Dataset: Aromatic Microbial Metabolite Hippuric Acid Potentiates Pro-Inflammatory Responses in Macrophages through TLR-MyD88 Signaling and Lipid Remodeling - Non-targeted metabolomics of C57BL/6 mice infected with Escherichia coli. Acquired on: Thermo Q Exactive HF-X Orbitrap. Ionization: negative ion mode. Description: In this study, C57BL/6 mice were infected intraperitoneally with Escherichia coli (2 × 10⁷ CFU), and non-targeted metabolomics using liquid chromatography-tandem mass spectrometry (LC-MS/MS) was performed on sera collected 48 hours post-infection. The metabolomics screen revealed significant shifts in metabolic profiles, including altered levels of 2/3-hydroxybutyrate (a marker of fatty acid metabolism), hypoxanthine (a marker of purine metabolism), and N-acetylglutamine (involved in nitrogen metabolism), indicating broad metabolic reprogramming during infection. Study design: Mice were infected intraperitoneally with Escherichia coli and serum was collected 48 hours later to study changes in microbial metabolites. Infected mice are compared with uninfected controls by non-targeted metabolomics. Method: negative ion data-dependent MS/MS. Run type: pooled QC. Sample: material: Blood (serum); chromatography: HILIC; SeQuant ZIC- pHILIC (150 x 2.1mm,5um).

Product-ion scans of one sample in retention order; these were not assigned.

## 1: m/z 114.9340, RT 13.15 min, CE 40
71.050	12
97.931	34
114.934	100

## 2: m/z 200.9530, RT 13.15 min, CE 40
78.959	17
156.946	99
174.783	3
200.953	100

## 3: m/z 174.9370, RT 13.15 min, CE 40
78.959	44
156.946	100

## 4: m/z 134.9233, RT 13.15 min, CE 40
93.034	100

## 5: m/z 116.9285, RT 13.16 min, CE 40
70.793	7
71.716	6
100.926	100
101.605	7

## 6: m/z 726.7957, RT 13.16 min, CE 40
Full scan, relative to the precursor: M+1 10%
78.959	7
150.996	2
156.947	11
159.069	2
246.058	2
276.891	6
278.868	19
338.861	7
356.856	43
374.867	100
391.981	2
445.875	2
502.309	3
550.831	18
700.550	3

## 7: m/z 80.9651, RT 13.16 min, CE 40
76.911	4
78.959	55
80.965	100

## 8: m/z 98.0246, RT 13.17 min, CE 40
51.520	10
59.044	8
70.101	8
89.170	9
98.025	100

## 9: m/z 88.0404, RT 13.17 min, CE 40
78.959	52
80.963	47
88.040	100

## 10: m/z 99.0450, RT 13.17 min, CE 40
71.770	100

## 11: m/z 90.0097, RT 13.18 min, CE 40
90.010	100

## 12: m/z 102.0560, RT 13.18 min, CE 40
53.250	36
60.681	40
65.201	39
66.780	47
70.464	41
99.142	42
102.056	100

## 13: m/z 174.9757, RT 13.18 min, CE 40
78.959	46
156.946	100

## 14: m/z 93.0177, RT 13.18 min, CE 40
65.040	100
73.011	32
74.991	84
76.988	58

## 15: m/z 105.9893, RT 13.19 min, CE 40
53.002	9
54.079	8
59.996	100
78.959	21
105.990	11

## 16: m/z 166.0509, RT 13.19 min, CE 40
68.996	2
79.957	52
80.965	3
136.053	4
150.010	4
166.054	100

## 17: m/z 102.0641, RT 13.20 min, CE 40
54.021	52
73.030	57
102.064	100

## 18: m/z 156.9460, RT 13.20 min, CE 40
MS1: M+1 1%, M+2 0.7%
78.959	100
156.946	82

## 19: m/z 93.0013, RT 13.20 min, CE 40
65.040	96
73.012	55
74.991	100
76.987	64
93.001	38

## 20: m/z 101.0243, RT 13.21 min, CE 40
52.001	95
57.751	100
69.167	100
96.639	100

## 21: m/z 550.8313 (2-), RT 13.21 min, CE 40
107.451	5
143.736	5
156.946	8
162.498	4
174.957	7
260.882	4
276.891	17
278.866	29
285.469	4
322.225	4
338.864	16
356.855	57
374.866	100
449.591	5
717.667	5
887.083	6

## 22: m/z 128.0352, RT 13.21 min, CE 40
50.118	42
65.825	37
75.523	36
128.036	100

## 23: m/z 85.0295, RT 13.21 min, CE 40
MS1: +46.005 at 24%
54.149	36
54.675	37
64.583	36
74.753	34
85.029	100

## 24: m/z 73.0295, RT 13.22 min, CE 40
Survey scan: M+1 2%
69.888	1
73.029	100

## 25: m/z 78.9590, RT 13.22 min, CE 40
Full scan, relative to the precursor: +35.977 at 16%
78.919	2
78.959	100

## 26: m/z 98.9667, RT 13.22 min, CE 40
57.034	100
72.604	75
73.909	69

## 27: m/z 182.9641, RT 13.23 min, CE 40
90.924	63
112.961	58
123.008	100
137.012	76
153.007	86

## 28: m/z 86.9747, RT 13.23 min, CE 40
76.980	2
78.959	100

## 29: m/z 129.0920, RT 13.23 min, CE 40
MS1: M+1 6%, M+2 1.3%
57.225	9
62.649	10
70.644	9
76.612	9
124.342	9
129.092	100

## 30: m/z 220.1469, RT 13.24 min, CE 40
55.036	1
55.044	1
55.047	1
125.157	1
129.839	1
148.053	6
177.129	1
205.123	26
205.146	1
220.147	100

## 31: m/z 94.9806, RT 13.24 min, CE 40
57.256	4
61.057	5
67.163	5
75.978	5
77.970	100
78.736	5
80.791	5

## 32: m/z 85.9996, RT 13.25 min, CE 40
51.385	10
53.867	11
55.552	9
73.017	10
81.465	12
81.968	11
86.000	100

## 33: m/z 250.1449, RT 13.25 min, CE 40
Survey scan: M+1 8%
78.959	18
178.051	9
179.059	2
216.851	9
218.119	4
231.875	15
232.875	4
234.114	3
244.856	3
250.145	100

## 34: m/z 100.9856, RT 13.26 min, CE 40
73.107	100
74.608	100
77.351	98

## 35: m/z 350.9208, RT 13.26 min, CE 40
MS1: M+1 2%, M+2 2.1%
78.959	21
156.946	80
174.957	100

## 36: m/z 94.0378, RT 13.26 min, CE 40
57.934	2
66.035	9
76.970	13
94.038	100

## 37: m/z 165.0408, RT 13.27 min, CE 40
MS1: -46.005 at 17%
74.991	10
88.963	2
91.022	4
121.029	23
136.053	3
149.009	100
150.033	3
165.041	20

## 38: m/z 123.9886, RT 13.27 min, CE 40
51.518	60
51.678	51
52.754	59
64.498	59
69.293	55
77.503	52
78.959	100
86.881	58

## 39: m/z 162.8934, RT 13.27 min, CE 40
78.959	3
89.043	4
93.952	3
100.057	3
116.921	11
119.050	3
133.066	3
135.045	3
145.891	6
162.894	100

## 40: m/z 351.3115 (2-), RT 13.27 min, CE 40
78.959	12
156.946	62
174.957	100
